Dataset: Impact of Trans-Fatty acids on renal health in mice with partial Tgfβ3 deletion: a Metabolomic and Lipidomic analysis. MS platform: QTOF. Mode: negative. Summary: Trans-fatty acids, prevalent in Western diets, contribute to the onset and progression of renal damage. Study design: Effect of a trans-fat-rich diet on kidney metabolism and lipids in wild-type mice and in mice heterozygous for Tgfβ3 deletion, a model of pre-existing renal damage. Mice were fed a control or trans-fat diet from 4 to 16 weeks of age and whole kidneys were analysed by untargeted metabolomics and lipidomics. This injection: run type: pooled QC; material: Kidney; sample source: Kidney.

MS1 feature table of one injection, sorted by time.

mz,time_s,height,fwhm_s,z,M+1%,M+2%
152.900,349,1.1e3,63,-,-,-
401.975,349,9.6e2,178,-,-,-
102.934,350,1.5e3,69,-,-,-
164.943,350,9.6e2,53,-,-,-
551.360,355,1.0e3,13,-,-,-
256.933,356,1.3e3,33,-,-,-
207.979,356,1.1e3,17,-,-,-
263.867,358,1.1e3,33,-,-,-
100.953,360,1.1e3,7,-,-,-
282.011,362,2.5e3,76,-,-,-
479.320,362,1.8e3,12,1,39,-
237.020,364,2.0e3,75,-,-,-
253.999,364,9.4e2,50,-,-,-
156.997,365,1.0e3,144,-,-,-
180.917,367,1.4e3,144,-,-,-
437.815,367,1.1e3,288,-,-,-
256.954,369,2.8e3,252,-,-,-
172.867,369,9.9e2,71,-,-,-
221.970,370,1.0e3,15,-,-,-
373.045,370,9.3e2,72,-,-,-
281.967,370,9.1e2,29,-,-,-
221.976,371,9.5e2,13,-,-,-
196.970,372,2.5e3,359,-,-,-
351.252,374,1.5e3,13,-,-,-
413.222,374,1.3e3,15,-,-,-
186.935,374,1.3e3,67,-,-,-
417.244,375,3.4e3,13,1,28,-
474.193,375,3.3e3,14,1,28,-
431.260,375,2.4e3,13,1,35,-
419.166,375,1.6e3,13,-,-,-
385.202,375,1.2e3,10,-,-,-
497.181,375,1.0e3,12,-,-,-
450.184,375,9.5e2,8,-,-,-
488.245,375,9.4e2,12,-,-,-
575.126,375,9.1e2,10,-,-,-
509.237,376,2.0e3,12,1,40,-
622.248,376,2.0e3,13,1,51,-
470.198,376,1.1e3,11,-,-,-
483.239,376,9.5e2,13,-,-,-
491.262,377,1.5e3,18,-,-,-
495.222,377,1.3e3,11,-,-,-
464.163,377,1.2e3,9,-,-,-
393.241,377,1.2e3,14,-,-,-
417.210,380,9.4e2,112,-,-,-
235.926,383,2.3e3,69,-,-,-
100.953,385,1.1e3,7,-,-,-
653.102,386,1.2e3,263,-,-,-
226.966,389,9.2e2,20,-,-,-
159.894,390,9.7e2,106,-,-,-
329.958,392,1.2e3,141,-,-,-
134.969,394,1.0e3,45,-,-,-
579.084,394,9.7e2,376,-,-,-
180.917,396,1.5e3,57,-,-,-
207.977,396,1.3e3,138,-,-,-
672.027,396,1.0e3,302,-,-,-
248.963,398,1.1e3,139,-,-,-
68.996,398,9.8e2,69,-,-,-
295.993,400,1.4e3,349,-,-,-
256.933,403,1.2e3,29,-,-,-
256.992,403,1.0e3,50,-,-,-
164.943,403,9.7e2,31,-,-,-
150.964,404,1.1e3,219,-,-,-
311.962,405,1.1e3,256,-,-,-
420.845,407,1.2e3,89,-,-,-
120.954,407,9.9e2,358,-,-,-
310.965,410,1.9e3,261,-,-,-
198.892,410,9.2e2,206,-,-,-
242.976,411,1.3e3,124,-,-,-
262.912,411,9.9e2,74,-,-,-
680.059,412,2.9e3,402,1,58,-
238.980,412,1.1e3,184,-,-,-
699.123,417,1.2e3,219,-,-,-
182.897,417,1.0e3,93,-,-,-
339.988,420,2.2e3,479,-,-,-
239.904,421,2.3e3,371,-,-,-
176.952,421,9.9e2,20,-,-,-
834.548,422,1.6e3,36,1,47,-
117.932,422,9.4e2,140,-,-,-
183.010,426,1.1e3,66,-,-,-
832.534,428,1.7e3,36,-,-,-
180.900,429,2.0e3,298,-,-,-
226.968,431,1.0e3,22,-,-,-
166.959,432,9.3e2,184,-,-,-
828.537,434,1.2e3,68,-,-,-
256.934,438,1.5e3,41,-,-,-
433.966,438,1.3e3,452,-,-,-
814.521,443,1.4e3,71,-,-,-
813.512,444,1.2e3,22,-,-,-
522.994,444,1.2e3,181,-,-,-
812.508,447,2.3e3,32,-,-,-
288.936,449,1.1e3,143,-,-,-
239.018,449,1.1e3,192,-,-,-
451.969,451,9.7e2,128,-,-,-
736.519,453,1.5e3,14,1,69,-
210.986,454,1.2e3,107,-,-,-
152.902,456,1.1e3,8,-,-,-
180.917,457,1.3e3,133,-,-,-
119.010,457,1.2e3,17,-,-,-
860.559,459,9.8e2,61,-,-,-
756.483,463,1.1e3,14,1,66,-
221.975,466,9.4e2,50,-,-,-
523.990,467,1.4e3,179,-,-,-
357.028,468,3.0e3,293,-,-,-
770.498,468,1.3e3,17,1,52,-
900.567,468,1.1e3,27,-,-,-
152.898,468,9.2e2,15,-,-,-
363.928,469,1.1e3,124,-,-,-
327.959,470,1.0e3,63,-,-,-
285.928,470,9.2e2,157,-,-,-
164.998,473,1.2e3,140,-,-,-
579.390,474,2.0e3,13,1,35,-
283.008,474,1.6e3,185,-,-,-
164.943,475,1.2e3,33,-,-,-
176.951,476,1.3e3,86,-,-,-
858.546,478,1.1e3,50,-,-,-
119.009,481,1.2e3,24,-,-,-
420.843,484,1.2e3,51,-,-,-
152.900,485,9.8e2,90,-,-,-
131.897,485,9.4e2,304,-,-,-
330.953,486,1.7e3,179,-,-,-
727.120,487,1.3e3,191,-,-,-
258.916,488,1.1e3,70,-,-,-
533.023,490,2.3e3,453,-,-,-
288.936,490,1.4e3,298,-,-,-
835.556,491,9.5e2,13,-,-,-
281.963,493,9.3e2,18,-,-,-
725.122,496,2.6e3,199,-,-,-
328.956,497,3.5e3,184,-,-,-
68.996,497,1.1e3,7,-,-,-
281.967,498,1.0e3,34,-,-,-
299.020,500,9.4e2,7,-,-,-
758.497,501,1.6e3,15,1,47,-
225.917,501,1.3e3,134,-,-,-
747.045,501,9.4e2,188,-,-,-
726.122,504,1.7e3,203,-,-,-
830.554,504,1.3e3,61,1,54,-
248.961,504,1.2e3,14,-,-,-
796.513,505,1.6e3,42,1,60,-
534.021,506,1.6e3,296,-,-,-
102.934,507,1.5e3,131,-,-,-
606.040,508,3.2e3,454,-,-,-
746.045,509,1.4e3,165,-,-,-
386.983,509,1.2e3,177,-,-,-
172.867,511,1.0e3,173,-,-,-
329.959,512,1.4e3,125,-,-,-
444.021,512,9.7e2,438,-,-,-
176.951,513,9.7e2,31,-,-,-
884.563,513,9.6e2,145,-,-,-
744.048,515,2.0e3,167,-,-,-
225.004,515,1.5e3,39,-,-,-
184.879,515,1.0e3,62,-,-,-
756.076,517,1.6e3,196,-,-,-
958.497,517,1.0e3,14,2,62,-
236.949,521,9.4e2,44,-,-,-
745.048,522,1.3e3,162,-,-,-
363.929,522,1.1e3,61,-,-,-
598.008,523,1.1e3,220,-,-,-
164.996,524,1.0e3,14,-,-,-
402.976,525,1.1e3,261,-,-,-
355.987,526,1.4e3,184,-,-,-
465.920,526,1.1e3,125,-,-,-
812.511,528,1.5e3,17,1,54,-
448.977,528,1.5e3,263,-,-,-
255.943,528,1.2e3,129,-,-,-
430.006,530,1.7e3,185,-,-,-
181.927,530,1.7e3,123,-,-,-
682.058,530,1.3e3,377,-,-,-
371.958,530,9.9e2,134,-,-,-
785.144,530,9.9e2,115,-,-,-
882.549,531,1.2e3,107,-,-,-
295.993,533,1.5e3,136,-,-,-
368.006,533,9.2e2,113,-,-,-
284.987,534,1.6e3,266,-,-,-
956.982,535,2.2e3,18,2,82,-
289.908,535,9.6e2,16,-,-,-
957.976,536,1.7e3,32,-,-,-
239.907,536,1.4e3,7,-,-,-
401.975,536,1.0e3,150,-,-,-
365.922,536,9.2e2,37,-,-,-
370.004,538,2.0e3,264,-,-,-
381.988,539,2.2e3,458,-,-,-
413.003,540,1.4e3,265,-,-,-
164.943,542,9.5e2,21,-,-,-
265.972,544,2.1e3,487,-,-,-
311.039,544,1.1e3,228,-,-,-
449.972,545,1.8e3,184,-,-,-
670.029,545,1.6e3,341,-,-,-
182.897,546,1.1e3,184,-,-,-
862.579,547,9.5e2,33,-,-,-
299.936,548,3.3e3,182,-,-,-
235.926,548,2.5e3,153,-,-,-
301.932,548,1.4e3,147,-,-,-
801.134,548,9.9e2,44,-,-,-
800.133,548,9.6e2,48,-,-,-
129.867,548,9.4e2,18,-,-,-
818.551,549,1.4e3,26,-,-,-
114.949,549,9.5e2,334,-,-,-
225.002,550,1.0e3,9,-,-,-
289.907,551,9.5e2,10,-,-,-
254.937,552,3.6e3,184,-,-,-
